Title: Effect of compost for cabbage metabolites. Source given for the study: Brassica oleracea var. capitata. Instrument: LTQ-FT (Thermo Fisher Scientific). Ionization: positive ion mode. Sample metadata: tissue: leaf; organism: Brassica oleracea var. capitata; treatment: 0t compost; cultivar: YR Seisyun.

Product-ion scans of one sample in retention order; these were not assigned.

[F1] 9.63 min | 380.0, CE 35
- Strong, over 25%: 312.0
- Weak, up to 25%: 335.9

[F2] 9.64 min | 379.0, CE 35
- Strong, over 25%: 309.9	310.9

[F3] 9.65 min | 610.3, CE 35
- Strong, over 25%: 397.3	398.3	448.2	449.2
- Weak, up to 25%: 195.1	365.2	368.2	436.2	577.3	578.3

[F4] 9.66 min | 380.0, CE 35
- Strong, over 25%: 312.0
- Weak, up to 25%: 336.1

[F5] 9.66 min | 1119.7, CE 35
- Strong, over 25%: 654.5	740.3	1008.7
- Weak, up to 25%: 360.2

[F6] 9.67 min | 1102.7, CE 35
- Strong, over 25%: 647.3	648.3	665.2	666.4	1084.7
- Weak, up to 25%: 485.4	486.3	892.5	1044.5	1084.0

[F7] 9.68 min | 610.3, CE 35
- Strong, over 25%: 397.2	398.2	448.2
- Weak, up to 25%: 195.2	365.2	368.2	436.3	449.2	577.3	578.3

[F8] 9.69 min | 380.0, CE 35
- Strong, over 25%: 311.9
- Weak, up to 25%: 336.0

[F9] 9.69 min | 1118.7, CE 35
- Strong, over 25%: 666.0	880.8	1011.9
- Weak, up to 25%: 501.0

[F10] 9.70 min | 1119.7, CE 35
- Strong, over 25%: 607.7	988.0

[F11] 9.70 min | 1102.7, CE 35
- Strong, over 25%: 647.3	665.3	666.4	1084.6
- Weak, up to 25%: 485.3	486.3	648.4	892.3	1044.4	1083.6

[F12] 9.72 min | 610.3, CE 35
- Strong, over 25%: 397.3	398.3	448.3
- Weak, up to 25%: 195.1	365.3	368.3	436.2	449.3	577.3	578.4

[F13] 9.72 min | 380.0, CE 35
- Strong, over 25%: 311.9

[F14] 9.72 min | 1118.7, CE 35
- Strong, over 25%: 1093.6
- Weak, up to 25%: 537.4	664.0	666.3

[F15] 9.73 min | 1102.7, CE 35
- Strong, over 25%: 485.3	647.3	648.4	665.3	666.3	1044.5	1084.6
- Weak, up to 25%: 486.2	607.3	892.4

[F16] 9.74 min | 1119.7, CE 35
- Strong, over 25%: 1055.6	1089.4

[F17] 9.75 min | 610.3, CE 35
- Strong, over 25%: 397.2	398.3	448.2	449.2
- Weak, up to 25%: 195.2	365.3	368.2	436.2	577.3	578.3

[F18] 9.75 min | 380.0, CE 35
- Strong, over 25%: 312.0
- Weak, up to 25%: 336.0

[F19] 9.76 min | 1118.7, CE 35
- Strong, over 25%: 667.3	1100.9

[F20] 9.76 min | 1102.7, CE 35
- Strong, over 25%: 647.3	665.3	666.3	1084.5
- Weak, up to 25%: 485.3	486.3	648.3	1043.4	1044.4	1083.6

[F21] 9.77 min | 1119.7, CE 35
- Strong, over 25%: 588.5	760.4	775.8	991.7

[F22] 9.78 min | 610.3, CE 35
- Strong, over 25%: 397.3	448.2
- Weak, up to 25%: 195.1	365.2	368.3	398.3	436.1	449.2	577.3	578.3

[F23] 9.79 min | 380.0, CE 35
- Strong, over 25%: 311.9

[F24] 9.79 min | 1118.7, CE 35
- Strong, over 25%: 1064.2

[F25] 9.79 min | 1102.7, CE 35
- Strong, over 25%: 485.2	647.2	665.3	666.3	1044.3	1084.6
- Weak, up to 25%: 486.3	607.3	648.2	892.4

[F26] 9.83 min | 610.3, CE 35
- Strong, over 25%: 397.2	398.2	448.2	449.2
- Weak, up to 25%: 195.1	365.2	368.1	436.2	577.3	578.4

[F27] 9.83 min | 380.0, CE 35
- Strong, over 25%: 311.9

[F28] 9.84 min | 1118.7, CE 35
- Strong, over 25%: 602.7	875.4

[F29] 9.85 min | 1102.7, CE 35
- Strong, over 25%: 647.2	665.2	666.3	1084.5
- Weak, up to 25%: 485.3	486.2	648.4	892.5	1044.5	1083.5

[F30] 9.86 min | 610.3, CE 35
- Strong, over 25%: 397.3	398.2	448.2	449.3
- Weak, up to 25%: 195.1	365.3	368.3	436.1	577.3	578.3

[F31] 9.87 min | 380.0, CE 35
- Strong, over 25%: 311.9
- Weak, up to 25%: 336.1

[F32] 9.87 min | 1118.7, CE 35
- Strong, over 25%: 650.4

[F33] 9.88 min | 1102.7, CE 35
- Strong, over 25%: 647.3	648.4	665.3	666.3	1044.4	1084.6
- Weak, up to 25%: 485.3	486.3	892.4	1083.7

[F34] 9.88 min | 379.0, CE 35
- Strong, over 25%: 310.0	310.9

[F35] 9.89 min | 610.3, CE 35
- Strong, over 25%: 397.2	398.2	448.2	449.2
- Weak, up to 25%: 195.2	365.2	368.2	436.1	577.3	578.4

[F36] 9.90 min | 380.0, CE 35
- Strong, over 25%: 311.9

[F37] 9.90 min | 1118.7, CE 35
- Strong, over 25%: 1082.8

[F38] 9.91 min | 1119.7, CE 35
- Strong, over 25%: 506.2	609.0

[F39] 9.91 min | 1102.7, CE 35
- Strong, over 25%: 486.3	648.2	665.2	666.4	1084.7
- Weak, up to 25%: 485.3	647.2	892.3	1044.5	1083.8

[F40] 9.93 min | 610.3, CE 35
- Strong, over 25%: 397.2	398.3	448.2	449.2
- Weak, up to 25%: 195.1	365.2	368.0	436.2	577.2	578.3

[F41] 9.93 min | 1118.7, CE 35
- Strong, over 25%: 1086.1

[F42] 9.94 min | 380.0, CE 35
- Strong, over 25%: 311.9

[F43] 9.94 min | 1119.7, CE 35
- Strong, over 25%: 829.0

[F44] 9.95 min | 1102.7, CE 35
- Strong, over 25%: 647.3	665.2	666.3	1084.7
- Weak, up to 25%: 485.2	486.2	648.4	892.5	1044.5	1083.8

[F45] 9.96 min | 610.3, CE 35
- Strong, over 25%: 397.2	398.3	448.2	449.2	577.3
- Weak, up to 25%: 195.1	365.2	368.2	436.1	578.3

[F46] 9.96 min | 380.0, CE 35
- Strong, over 25%: 311.9

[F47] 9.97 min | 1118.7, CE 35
- Strong, over 25%: 899.8

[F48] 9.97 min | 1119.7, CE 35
- Strong, over 25%: 1056.0

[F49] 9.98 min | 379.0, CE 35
- Strong, over 25%: 310.0	310.9

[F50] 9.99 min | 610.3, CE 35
- Strong, over 25%: 397.2	398.2	448.2	449.3
- Weak, up to 25%: 195.1	365.2	368.2	436.2	577.3	578.3

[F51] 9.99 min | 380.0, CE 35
- Strong, over 25%: 312.0

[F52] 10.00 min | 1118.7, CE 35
- Strong, over 25%: 681.6

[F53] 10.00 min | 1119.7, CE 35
- Strong, over 25%: 888.1

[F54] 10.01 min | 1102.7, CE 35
- Strong, over 25%: 647.3	665.3	666.3	1084.6
- Weak, up to 25%: 485.3	486.3	607.3	648.4	1044.4	1083.5

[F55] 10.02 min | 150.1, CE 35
- Strong, over 25%: 104.1	133.0
- Weak, up to 25%: 102.1

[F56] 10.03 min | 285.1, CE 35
- Strong, over 25%: 136.1	150.0
- Weak, up to 25%: 86.1	123.2	133.1	153.2	155.2	164.1	243.3

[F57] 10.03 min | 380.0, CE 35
- Strong, over 25%: 312.0

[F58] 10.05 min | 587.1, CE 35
- Strong, over 25%: 276.1	358.0	513.1	568.2	569.2
- Weak, up to 25%: 375.3	471.1	505.3	554.4	559.4

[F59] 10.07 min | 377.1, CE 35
- Strong, over 25%: 308.0	308.9
- Weak, up to 25%: 279.7

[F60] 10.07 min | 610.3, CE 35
- Strong, over 25%: 397.2	448.2
- Weak, up to 25%: 195.1	365.2	368.2	398.3	436.2	449.2	577.3	578.4
